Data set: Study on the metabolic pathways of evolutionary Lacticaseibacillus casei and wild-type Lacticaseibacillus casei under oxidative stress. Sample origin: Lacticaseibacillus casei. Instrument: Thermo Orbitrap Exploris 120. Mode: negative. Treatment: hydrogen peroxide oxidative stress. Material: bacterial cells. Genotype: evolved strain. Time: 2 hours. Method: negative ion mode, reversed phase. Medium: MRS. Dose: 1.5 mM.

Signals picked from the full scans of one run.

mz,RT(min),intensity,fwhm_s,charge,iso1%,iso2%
289.9368,0.98,1.6e6,6,-,-,-
513.0764,0.98,1.2e6,1,-,-,-
474.1844,0.98,2.4e6,2,-,-,-
491.0933,0.98,1.1e6,2,-,-,-
499.1804,0.98,7.4e5,1,-,-,-
358.0183,0.99,1.7e6,2,-,-,-
373.9814,0.99,1.3e6,2,-,-,-
98.9559,0.99,1.3e6,7,-,-,-
290.0882,0.99,1.0e6,5,-,-,-
223.0460,0.99,9.7e5,60,-,-,-
98.0248,0.99,6.4e5,4,-,-,-
164.0121,0.99,6.2e5,2,-,-,-
310.9788,0.99,5.9e5,2,-,-,-
102.0278,0.99,5.3e5,5,-,-,-
89.0459,0.99,4.9e5,1,-,-,-
141.0194,0.99,4.6e5,7,-,-,-
372.9739,0.99,2.1e6,3,-,-,-
359.1571,0.99,1.9e6,2,-,-,-
275.0886,0.99,1.8e6,2,-,-,-
129.0325,0.99,1.8e6,2,-,-,-
165.0406,0.99,8.6e5,3,-,-,-
112.9993,0.99,8.3e5,57,-,-,-
370.1251,0.99,7.3e5,3,-,-,-
218.0671,0.99,6.6e5,3,-,-,-
345.1413,0.99,5.5e5,1,-,-,-
194.9276,0.99,4.6e5,2,-,-,-
295.0338,0.99,2.6e6,2,-,-,-
115.0037,0.99,1.9e6,4,-,-,-
440.0396,0.99,1.5e6,2,-,-,-
217.1194,0.99,1.5e6,2,-,-,-
470.1519,0.99,7.8e5,3,-,-,-
280.1040,0.99,7.8e5,2,-,-,-
428.1785,0.99,7.5e5,2,-,-,-
245.1144,0.99,7.2e5,2,-,-,-
600.2272,0.99,7.1e5,3,-,-,-
217.0832,0.99,5.8e5,1,-,-,-
207.0146,0.99,5.5e5,4,-,-,-
306.0833,0.99,4.7e5,2,-,-,-
247.9847,1.00,1.8e6,2,-,-,-
357.0024,1.00,1.4e6,2,-,-,-
247.9942,1.00,1.3e6,2,-,-,-
186.0409,1.00,9.6e5,3,-,-,-
262.0933,1.00,8.1e5,2,-,-,-
284.0752,1.00,6.6e5,2,-,-,-
495.0644,1.00,5.9e5,3,-,-,-
310.9973,1.00,5.6e5,2,-,-,-
132.0303,1.00,5.3e5,5,-,-,-
84.0091,1.00,5.0e5,2,-,-,-
282.0290,1.00,4.3e5,3,-,-,-
341.0288,1.00,3.4e6,2,1,16,-
288.1201,1.00,1.1e6,2,-,-,-
588.1101,1.01,3.3e6,2,1,33,-
160.0616,1.01,2.4e6,3,-,-,-
484.2163,1.01,1.5e6,3,-,-,-
196.0228,1.01,1.4e6,3,-,-,-
421.1097,1.01,1.2e6,3,-,-,-
313.1143,1.01,1.1e6,2,-,-,-
275.0173,1.01,4.5e5,4,-,-,-
338.9887,1.01,4.5e5,2,-,-,-
231.0277,1.01,1.0e6,2,-,-,-
360.1048,1.01,9.3e5,2,-,-,-
404.1309,1.01,5.5e5,1,-,-,-
471.1622,1.02,2.2e6,2,1,25,-
131.0350,1.02,1.4e6,24,-,-,-
180.0595,1.02,1.1e6,29,-,-,-
245.0781,1.02,8.8e5,3,-,-,-
240.0490,1.02,7.9e5,4,-,-,-
227.9602,1.02,7.2e5,3,-,-,-
295.0937,1.02,2.2e6,2,1,25,-
524.1036,1.02,1.7e6,3,1,21,-
146.0459,1.02,1.3e6,7,-,-,-
226.0650,1.02,8.2e5,7,-,-,-
281.1145,1.02,6.9e5,2,-,-,-
689.0880,1.02,6.1e5,3,-,-,-
387.2248,1.02,6.1e5,2,-,-,-
614.2425,1.02,5.7e5,3,-,-,-
178.0439,1.02,5.4e5,4,-,-,-
687.1669,1.02,4.9e5,2,-,-,-
406.1833,1.02,4.4e5,4,-,-,-
320.1288,1.03,8.8e5,2,-,-,-
440.0858,1.03,8.0e5,3,-,-,-
378.0962,1.03,8.0e5,4,-,-,-
412.1832,1.03,7.5e5,2,-,-,-
252.0878,1.03,7.4e5,4,1,25,-
515.1744,1.03,6.3e5,3,-,-,-
327.1309,1.03,6.0e5,3,-,-,-
387.1144,1.03,5.5e5,6,-,-,-
642.2851,1.03,4.8e5,2,-,-,-
499.2157,1.03,1.1e6,5,-,-,-
307.0672,1.03,1.1e6,2,-,-,-
281.0811,1.03,1.0e6,2,-,-,-
442.0168,1.03,7.6e5,3,-,-,-
190.9285,1.03,4.3e5,6,-,-,-
261.0616,1.03,4.2e5,2,-,-,-
105.0194,1.04,1.1e6,6,-,-,-
444.1739,1.04,8.6e5,4,-,-,-
483.2933,1.04,6.0e5,2,-,-,-
258.1460,1.04,3.0e6,2,1,10,-
470.1893,1.04,2.7e6,2,1,23,-
489.1953,1.04,2.1e6,2,1,21,-
538.0834,1.04,1.5e6,2,1,26,-
260.1253,1.04,1.4e6,3,-,-,-
403.1834,1.04,1.3e6,2,-,-,-
222.0442,1.04,9.2e5,3,-,-,-
524.2476,1.04,9.0e5,2,-,-,-
572.1979,1.04,5.4e5,5,-,-,-
469.1198,1.05,1.0e6,2,-,-,-
287.1362,1.05,9.7e5,2,-,-,-
799.3226,1.05,9.4e5,3,1,46,-
460.2051,1.05,7.3e5,3,-,-,-
290.9447,1.05,4.6e5,4,-,-,-
188.9491,1.05,4.4e5,3,-,-,-
118.0510,1.05,4.2e5,8,-,-,-
112.9856,1.05,3.5e6,5,-,-,-
343.1622,1.05,1.3e6,2,-,-,-
277.0330,1.05,9.8e5,6,-,-,-
661.2433,1.05,9.6e5,3,-,-,-
159.0300,1.05,6.2e5,6,-,-,-
157.0117,1.05,5.8e5,1,-,-,-
360.0714,1.06,2.1e6,2,-,-,-
385.1366,1.06,1.4e6,2,-,-,-
517.1900,1.06,1.4e6,2,-,-,-
231.0987,1.06,3.4e6,2,1,11,-
302.1358,1.06,3.2e6,2,1,18,-
286.1045,1.06,1.6e6,3,1,15,-
681.1778,1.06,1.5e6,3,-,-,-
552.2903,1.06,1.0e6,2,1,32,-
149.0456,1.06,7.6e5,32,-,-,-
401.1314,1.06,5.8e5,3,-,-,-
458.1529,1.06,5.2e5,5,-,-,-
526.1476,1.06,4.1e5,2,-,-,-
205.0354,1.06,2.0e6,3,-,-,-
515.2109,1.06,1.6e6,3,1,23,-
399.0964,1.06,1.5e6,2,1,32,-
217.0831,1.06,1.4e6,2,-,-,-
301.1518,1.06,1.2e6,2,-,-,-
187.0726,1.06,1.2e6,2,-,-,-
469.2780,1.06,1.1e6,2,1,24,-
373.1727,1.06,1.1e6,2,-,-,-
371.1208,1.06,1.0e6,3,-,-,-
325.9969,1.06,9.1e5,3,-,-,-
316.1151,1.06,8.7e5,2,-,-,-
445.2054,1.06,7.4e5,2,-,-,-
163.0402,1.06,4.9e5,2,-,-,-
556.7347,1.06,4.8e5,1,2,111,-
196.0615,1.06,4.7e5,3,-,-,-
670.2026,1.06,4.7e5,2,-,-,-
360.1298,1.07,3.5e6,2,-,-,-
256.0940,1.07,2.8e6,2,1,11,-
203.1037,1.07,2.8e6,2,1,8,-
230.1147,1.07,2.4e6,3,-,-,-
400.1474,1.07,2.4e6,2,1,18,-
332.1464,1.07,2.3e6,2,1,12,-
425.0048,1.07,1.8e6,2,1,37,-
185.0568,1.07,1.6e6,3,-,-,-
479.6740,1.07,1.5e6,2,2,52,-
461.0654,1.07,1.4e6,2,1,26,-
361.1410,1.07,1.3e6,1,1,25,-
596.1339,1.07,1.2e6,2,1,42,-
248.0541,1.07,1.2e6,3,-,-,-
604.2219,1.07,1.0e6,2,-,-,-
628.0703,1.07,7.2e5,2,-,-,-
422.1567,1.07,6.7e5,2,-,-,-
217.0466,1.07,6.4e5,2,-,-,-
317.1466,1.07,4.9e5,2,-,-,-
373.2089,1.07,4.5e5,2,-,-,-
339.0935,1.07,4.4e5,3,-,-,-
474.1843,1.07,4.3e5,4,-,-,-
300.0257,1.07,4.2e5,2,-,-,-
344.1099,1.07,1.0e6,3,-,-,-
291.0657,1.07,1.0e6,3,-,-,-
457.6610,1.07,9.5e5,2,-,-,-
916.3299,1.07,7.8e5,3,-,-,-
960.3545,1.07,7.5e5,2,1,62,-
427.1946,1.07,7.3e5,3,-,-,-
379.1361,1.07,5.4e5,2,-,-,-
809.2354,1.07,5.2e5,2,-,-,-
327.0502,1.07,4.1e5,2,-,-,-
704.2382,1.08,1.8e6,2,-,-,-
250.0582,1.08,1.2e6,2,-,-,-
667.0925,1.08,6.7e5,2,-,-,-
370.1374,1.08,6.1e5,2,-,-,-
376.0663,1.08,3.6e6,2,1,14,-
304.1516,1.08,1.8e6,2,-,-,-
540.2425,1.08,1.6e6,2,1,17,-
359.1573,1.08,1.3e6,2,1,22,-
487.2161,1.08,9.8e5,2,1,26,-
414.1630,1.08,7.9e5,3,-,-,-
415.2311,1.08,4.1e5,3,-,-,-
316.1515,1.09,2.1e6,2,-,-,-
376.1359,1.09,7.5e5,2,-,-,-
239.0675,1.09,6.6e5,2,-,-,-
538.1793,1.09,5.2e5,2,-,-,-
343.2098,1.09,4.9e5,2,-,-,-
429.1263,1.09,4.8e5,4,-,-,-
513.2317,1.09,4.7e5,3,-,-,-
201.0882,1.09,4.5e5,2,-,-,-
389.1677,1.09,4.1e5,4,-,-,-
355.0439,1.09,1.4e6,2,-,-,-
426.2470,1.09,1.1e6,2,-,-,-
